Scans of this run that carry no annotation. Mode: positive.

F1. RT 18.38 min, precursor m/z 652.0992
strong (>30%): 635.0527
medium (5-30%): 171.0175 219.1406 477.3951 591.2785 595.2583 596.2855 605.3459 606.3348 633.2311 634.1787
weak (<5%): 220.0883

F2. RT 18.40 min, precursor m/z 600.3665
strong (>30%): 183.9712
medium (5-30%): 261.9974 541.5828 554.6425 582.4907
weak (<5%): 542.4695

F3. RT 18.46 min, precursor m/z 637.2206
strong (>30%): 491.4169 581.3032
medium (5-30%): 305.2884 369.1570 371.2254 381.1653 427.4221 435.3407 449.1901 463.3848 477.4007 505.4591 513.4517 521.0879 534.3804 545.1296 577.3649 601.4058 606.2898 618.5864 619.5717 622.2466 624.0696 628.3071
weak (<5%): 313.2406 448.4517 499.1212 566.4753

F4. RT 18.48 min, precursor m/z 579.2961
strong (>30%): 465.1659 523.0585 549.2537 561.2957
medium (5-30%): 335.3034 391.0090 409.1137 441.3649 467.0303 519.4391 521.3955 543.1968 562.5333 570.8091 572.4103
weak (<5%): 341.0548 432.9796 520.3865 524.1129 536.2008

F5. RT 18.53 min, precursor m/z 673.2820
strong (>30%): 561.1568 617.2190
medium (5-30%): 198.9920 305.9804 306.9818 331.0860 387.1486 505.0938

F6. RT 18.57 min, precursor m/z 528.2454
strong (>30%): 195.1230 353.2551 511.2717
medium (5-30%): 269.1047 283.1590 297.0739 510.3814
weak (<5%): 139.1011 201.0695 472.2030 509.3769

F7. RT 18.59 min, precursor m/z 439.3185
strong (>30%): 421.3401 422.2754
medium (5-30%): 183.1495 210.8963 267.1462 324.9547 327.3204 335.2378 355.1564 361.3058 365.2242 367.8206 375.3401 379.2237 383.3200 391.2257 397.2957 403.3264 407.3409 410.1947 430.9684 433.3108
weak (<5%): 235.1261 376.2768 380.1512 422.9981

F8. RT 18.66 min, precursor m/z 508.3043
strong (>30%): 421.2561
medium (5-30%): 354.3759

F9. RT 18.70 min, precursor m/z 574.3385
strong (>30%): 514.2899 515.2738
medium (5-30%): 513.3186 528.4209
weak (<5%): 527.3485

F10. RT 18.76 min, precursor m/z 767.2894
strong (>30%): 399.0777 433.1195 767.2893
medium (5-30%): 273.1798 415.1088 417.0888

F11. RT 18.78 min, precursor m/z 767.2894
strong (>30%): 415.0477
medium (5-30%): 399.0151
weak (<5%): 433.0258

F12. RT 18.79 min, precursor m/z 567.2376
strong (>30%): 509.2780
medium (5-30%): 184.0735 267.1627 277.1834 285.1739 295.1933 308.2252 338.2323 368.2833
weak (<5%): 117.0700 184.0960

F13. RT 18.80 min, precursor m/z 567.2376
strong (>30%): 509.2657
medium (5-30%): 507.3803 508.6086 510.0309 549.3153 550.5382

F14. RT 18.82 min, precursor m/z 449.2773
strong (>30%): 255.0550 393.1573
medium (5-30%): 193.0347 243.0428 431.3212

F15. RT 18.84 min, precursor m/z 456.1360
strong (>30%): 399.0775 433.1193
medium (5-30%): 417.0881
weak (<5%): 359.0465

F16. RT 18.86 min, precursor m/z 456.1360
strong (>30%): 415.0681
medium (5-30%): 416.1052 433.1622

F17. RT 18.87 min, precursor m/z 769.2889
strong (>30%): 401.0758 435.1173 769.2886
medium (5-30%): 417.1069 419.0859 433.1189 434.1223
weak (<5%): 399.0776 400.0816

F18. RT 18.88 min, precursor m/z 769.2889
strong (>30%): 417.0311
medium (5-30%): 401.0478 415.1476 416.0550 563.2136 621.2504 710.5992

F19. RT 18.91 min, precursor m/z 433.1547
strong (>30%): 279.1002 320.9908 335.1384 377.0627
medium (5-30%): 215.1239 223.0105 244.9647 271.1830 322.8944

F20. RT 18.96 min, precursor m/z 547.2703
strong (>30%): 490.3120 491.2722 503.2905 504.2502 519.3598 529.3876 530.3502
medium (5-30%): 179.9389 221.0162 319.1802 411.1158 427.1753 471.2490 485.2222 486.3787 487.3687 488.2968 489.3212 501.2478 502.6132 511.1774 518.3512 528.4603
weak (<5%): 419.1079 441.1915 460.3933 505.2298 538.8818

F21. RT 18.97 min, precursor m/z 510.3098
strong (>30%): 369.2682 454.0923 492.3265
medium (5-30%): 184.0863 367.2635 368.2747 453.0903 493.4125

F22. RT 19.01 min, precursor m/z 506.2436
strong (>30%): 161.1441 167.9799 224.8826 264.9196 264.9276 321.0085 365.3023 377.0776 389.0836 401.1413 486.0604

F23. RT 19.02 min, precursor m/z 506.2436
strong (>30%): 489.2423
medium (5-30%): 365.2587 433.1982 488.5213

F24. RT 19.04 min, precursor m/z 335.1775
strong (>30%): 223.0435 243.2736 279.0133 294.1184
medium (5-30%): 148.8106 159.0100 197.1893 215.2307 237.0324 271.2735 273.1933 277.1243 281.0451 283.1008 293.0728 317.3143 324.1176 332.9922
weak (<5%): 194.1499

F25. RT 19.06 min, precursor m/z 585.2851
strong (>30%): 97.0761
medium (5-30%): 283.2640 499.2058
weak (<5%): 106.8902 190.8182 373.3392 506.2087

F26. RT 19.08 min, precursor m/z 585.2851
strong (>30%): 567.2831 568.3776
medium (5-30%): 195.0377 219.2064 235.1729 351.1099 356.1862 357.0145 371.2167 372.2962 399.3131 422.8976 440.3175 443.0695 500.4720 511.1899 522.2701 525.3624 526.2191 527.4095 529.3060 540.3266 541.1282 544.1620 549.6246 550.5737 553.3925
weak (<5%): 507.3348

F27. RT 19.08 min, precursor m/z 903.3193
strong (>30%): 495.0753 513.0855 847.2553
medium (5-30%): 399.0781 433.1194 479.0438

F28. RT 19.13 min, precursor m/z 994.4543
strong (>30%): 552.2848 642.3445 909.3124 934.6553 947.5870 948.6058 949.6694 975.7762
medium (5-30%): 301.1252 345.3515 515.2299 552.9772 569.2347 607.4398 694.3149 773.0725 777.9874 787.5748 872.5815 877.4376 907.4011 918.5780 936.7944 938.6488 972.2406 976.5542 981.9830 986.3091

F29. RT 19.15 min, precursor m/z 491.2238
strong (>30%): 379.0970 435.1596 491.2196
medium (5-30%): 322.0319 323.0345 378.0948 434.1563
weak (<5%): 117.0104 176.9928 184.0732 283.2631 321.0265 377.0911

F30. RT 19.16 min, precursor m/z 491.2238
strong (>30%): 435.2713
medium (5-30%): 283.3088 378.1610 379.1075 434.1911 473.5001 475.0815

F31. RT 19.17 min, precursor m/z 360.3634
strong (>30%): 119.0131 240.2339 241.2254 360.3684
medium (5-30%): 120.0144

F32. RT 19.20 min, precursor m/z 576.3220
strong (>30%): 433.2440 531.2168 559.4043
medium (5-30%): 184.0728 489.2608 516.3851 557.6881 558.4758
weak (<5%): 427.3446 469.2906 517.4473 518.3598 520.3044 568.0317

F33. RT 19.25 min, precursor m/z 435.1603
strong (>30%): 322.9271 379.1289
medium (5-30%): 247.0341 279.1555 280.1990 281.1191 320.9342 322.0097 325.0278 337.1930 378.0851
weak (<5%): 210.9384 217.0853 244.9927

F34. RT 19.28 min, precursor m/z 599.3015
strong (>30%): 273.1636 399.1863 428.9450 470.3729 543.4557 563.7040 580.7553 581.5219 582.4865
medium (5-30%): 253.0815 261.0266 267.2518 349.1938 371.3352 398.3311 423.4875 427.2882 457.5098 475.3245 479.2916 487.2711 503.4039 504.8887 511.3528 514.0395 536.5886 572.3293 585.0605

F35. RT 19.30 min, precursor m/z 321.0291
strong (>30%): 146.9497 223.0832 241.0901
medium (5-30%): 165.0604 174.9925 255.0614

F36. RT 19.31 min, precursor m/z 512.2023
strong (>30%): 456.1387 512.2011
medium (5-30%): 455.1351

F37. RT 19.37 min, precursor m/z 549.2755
strong (>30%): 444.3383 462.3325 530.6950 531.3279
medium (5-30%): 183.9769 208.0125 289.9106 307.1194 311.2850 343.2063 409.3492 429.0961 430.1401 433.2986 434.4763 437.0095 443.2738 451.3217 455.1483 460.7053 461.3786 464.1160 489.0770 493.1101 505.0363 532.3104 540.0153 540.7090

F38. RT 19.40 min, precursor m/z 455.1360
strong (>30%): 213.0965 437.1886 446.9196
medium (5-30%): 105.9766 157.0741 158.0855 199.2339 225.1486 233.0466 273.1300 309.3044 325.1507 333.1567 339.3648 345.3835 350.2713 353.6684 373.1952 375.1966 391.0226 393.2558 395.3582 397.2014 399.0837 409.2336 419.3109 423.2638 438.1896

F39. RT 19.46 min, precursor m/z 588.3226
strong (>30%): 100.1123 433.1542
medium (5-30%): 184.0732 377.0910
weak (<5%): 261.0369

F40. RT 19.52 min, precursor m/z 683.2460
strong (>30%): 194.9644 598.1609 664.8747 665.6785 674.1505
medium (5-30%): 245.0386 357.2823 426.2056 444.3403 464.4113 472.5670 493.9208 540.3388 562.8555 563.7415 568.4296 569.0777 572.4872 605.3378 620.1237 622.4527 623.2579 624.4595 627.3709 629.0709 640.6816 647.2901 666.5756

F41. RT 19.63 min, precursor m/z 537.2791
strong (>30%): 295.1305 399.1921
medium (5-30%): 167.0400 193.0607 297.1462 309.2363 313.1091 321.1348 417.2260 504.1025 519.3361 520.1400
weak (<5%): 223.0634

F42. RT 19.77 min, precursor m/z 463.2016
strong (>30%): 193.0623 257.0340 463.2006
medium (5-30%): 161.0362 163.0520 177.0675 179.0469 211.0730
weak (<5%): 197.0574

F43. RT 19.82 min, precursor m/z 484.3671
strong (>30%): 104.1071 105.1104 484.3661
medium (5-30%): 184.0731
weak (<5%): 106.1108 185.0771

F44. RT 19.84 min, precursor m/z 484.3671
strong (>30%): 104.0368 105.1082 466.2742 467.2853
medium (5-30%): 106.1216 399.1662 424.2710
weak (<5%): 423.2697

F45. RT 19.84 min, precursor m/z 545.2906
strong (>30%): 283.2632 487.2368
medium (5-30%): 104.1073 143.9602 146.9818 187.1320 215.1277 216.1317 235.1087 271.9342 281.0701 284.2667 285.2693 353.1899 395.4845 485.2610 486.2650
weak (<5%): 189.9769 452.1069

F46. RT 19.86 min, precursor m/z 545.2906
strong (>30%): 487.2205
medium (5-30%): 283.2989 284.2396 353.2090 485.0614 486.3392 510.4112 527.1911 528.2322
weak (<5%): 215.0891 498.3879 501.1735 515.9305

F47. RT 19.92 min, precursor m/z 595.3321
strong (>30%): 535.3101 537.3044 554.1373 577.4096 586.6107
medium (5-30%): 184.0700 457.4192 463.4233 477.4545 481.2660 489.5431 491.2299 502.2421 510.2626 511.1798 516.7096 533.3570 534.2574 536.2031 538.9343 551.1808 552.2971 553.1913 559.4398 563.5485 576.6409 578.4396 585.9227

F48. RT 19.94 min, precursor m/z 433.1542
strong (>30%): 98.9843 433.1538
medium (5-30%): 208.9530 210.9500 244.9973 321.0285 377.0909
weak (<5%): 320.9197 322.9159

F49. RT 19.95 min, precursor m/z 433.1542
strong (>30%): 320.8917 322.8653 377.0437
medium (5-30%): 208.9132 210.8696 279.0940 295.0907 313.0883 318.8588 335.1159 415.2926
weak (<5%): 244.9180

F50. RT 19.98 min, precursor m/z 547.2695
strong (>30%): 406.3040 529.3848 530.4601 547.2773
medium (5-30%): 353.1394 389.1664 405.2418 427.1157 443.2928 487.2242 488.2491 489.2971 491.2660 503.3424 504.2266 528.2839 538.5605
weak (<5%): 297.1371 445.3199 511.2509 539.2615

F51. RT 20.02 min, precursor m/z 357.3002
strong (>30%): 245.1690 339.1785
medium (5-30%): 115.0329 189.1731 223.1220 231.0475 238.2669 265.2982 267.0272 268.9985 277.1524 283.0990 296.3098 297.2798 301.1806 315.2358 321.1261 340.1861 341.0728
weak (<5%): 131.0844 133.0339 275.2768 287.0905 291.2071

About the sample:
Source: Homo sapiens
MS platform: LTQ Orbitrap Velos
Run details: material: cultured lung cells, lipid extract; extract: MPLEx chloroform/methanol, organic phase (lipids); strain: Calu-3; treatment: mock infection; time: 0 h; method: lipidomics LC-MS/MS, positive mode, C18 column, LTQ Orbitrap Velos
Dataset: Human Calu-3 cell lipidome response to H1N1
